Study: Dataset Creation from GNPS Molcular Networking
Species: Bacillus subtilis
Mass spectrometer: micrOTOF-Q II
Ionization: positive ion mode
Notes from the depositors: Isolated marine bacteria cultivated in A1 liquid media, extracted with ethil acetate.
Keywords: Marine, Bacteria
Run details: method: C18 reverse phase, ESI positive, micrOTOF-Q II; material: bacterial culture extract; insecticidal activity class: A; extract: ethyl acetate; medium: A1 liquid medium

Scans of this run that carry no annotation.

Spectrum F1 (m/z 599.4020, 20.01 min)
x = { 174.089,599.409,130.060,373.263,581.337,324.254,155.066,334.158,568.826,464.244,597.332,107.082,323.248,387.311,583.148,326.154,347.266,369.311,287.947,308.029,475.126,487.152 };
i = { 100,72,69,36,35,34,32,28,28,27,27,26,26,26,25,24,23,22,20,20,20,20 };

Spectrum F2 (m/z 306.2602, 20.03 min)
x = { 304.109,105.065,107.082,145.122,91.052,121.103,245.098,97.096,287.196,271.234,261.202,124.019,244.068,135.114,134.094,109.101,136.113,146.126,269.147,303.933,290.201,289.243 };
i = { 100,55,44,43,26,16,14,13,13,13,12,12,12,11,10,10,9,9,9,9,9,9 };

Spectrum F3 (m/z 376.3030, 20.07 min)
x = { 107.081,95.082,97.058,119.085,105.066,135.119,121.103,91.054,111.083,109.106,133.080,93.065,153.128,151.093,120.089,357.269,125.094,273.137,149.132,157.099,152.094,280.125 };
i = { 100,79,41,35,34,31,30,26,19,17,14,14,14,12,12,10,8,7,6,6,6,6 };

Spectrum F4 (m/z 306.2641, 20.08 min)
x = { 304.114,105.069,109.097,145.131,107.083,290.236,99.069,108.016,136.079,123.108,304.316,91.047,93.064,108.083,138.996,244.079,117.075,272.178,289.172,113.084,263.207,291.103 };
i = { 100,74,52,50,45,32,24,24,20,19,19,19,18,18,17,17,17,17,15,13,12,12 };

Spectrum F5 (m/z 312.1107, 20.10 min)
x = { 312.113,140.045,167.064,141.049,269.115,265.177,146.079,267.184,123.119,238.086,115.050,185.059,282.035,283.167,281.115,280.128,131.987,168.057,130.058,293.197,294.212,205.921 };
i = { 100,22,12,5,3,3,2,2,2,2,2,2,2,2,2,2,2,2,2,1,1,1 };

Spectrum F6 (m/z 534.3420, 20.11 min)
x = { 463.286,481.297,401.336,383.328,464.291,482.303,454.394,402.351,465.281,384.332,365.321,105.065,483.311,133.101,109.097,107.086,532.296,455.392,119.084,366.322,461.302,399.318 };
i = { 100,57,48,33,26,15,12,10,9,7,7,6,5,5,5,4,4,4,4,4,4,3 };

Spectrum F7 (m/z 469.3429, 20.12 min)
x = { 469.339,338.134,467.308,117.070,351.292,105.066,334.271,133.109,324.116,269.117,293.140,355.278,293.199,95.081,306.135,434.312,123.078,453.306,271.222,333.286,411.260,361.072 };
i = { 100,36,12,11,9,8,8,7,7,6,6,5,5,5,5,5,5,5,4,4,4,4 };

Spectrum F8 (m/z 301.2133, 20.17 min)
x = { 299.354,115.051,283.171,154.077,105.076,91.048,92.053,121.011,285.207,270.073,287.072,282.306,123.109,284.108,271.033,93.049,120.064,252.988,270.185,99.993,299.706,281.848 };
i = { 100,59,48,47,45,41,41,41,41,37,34,32,30,28,26,19,15,14,14,12,12,10 };

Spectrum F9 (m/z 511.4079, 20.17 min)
x = { 511.412,339.290,459.347,509.323,269.099,93.068,119.082,421.131,340.302,97.071,104.067,134.103,375.249,441.345,89.054,370.095,109.104,287.151,337.258,493.392,321.097,117.068 };
i = { 100,16,8,7,6,5,4,4,4,3,3,3,3,3,3,3,3,3,3,3,2,2 };

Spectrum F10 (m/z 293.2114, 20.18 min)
x = { 291.241,266.133,121.055,91.049,275.224,105.066,131.093,260.099,146.056,128.093,280.121,273.114,116.929,265.122,268.840,247.177 };
i = { 100,22,18,17,16,16,15,13,9,9,9,8,7,4,4,4 };

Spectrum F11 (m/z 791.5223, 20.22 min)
x = { 791.513,565.322,266.094,385.067,535.185,311.704,550.302,382.250,505.372,522.245,341.225,379.116,473.755,394.228,465.236,302.085,377.445,507.190,536.300,276.187,361.220,367.210 };
i = { 100,15,9,9,8,8,8,8,8,8,7,7,7,7,7,7,7,7,7,6,6,6 };

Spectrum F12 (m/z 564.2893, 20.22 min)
x = { 564.297,439.271,546.282,466.276,504.270,562.358,486.263,269.101,534.166,547.347,340.099,220.784,487.247,409.193,473.344,148.002,325.082,465.282,111.083,512.341,397.793,133.100 };
i = { 100,32,27,20,19,18,17,17,15,13,13,12,12,11,11,11,11,10,10,10,10,10 };
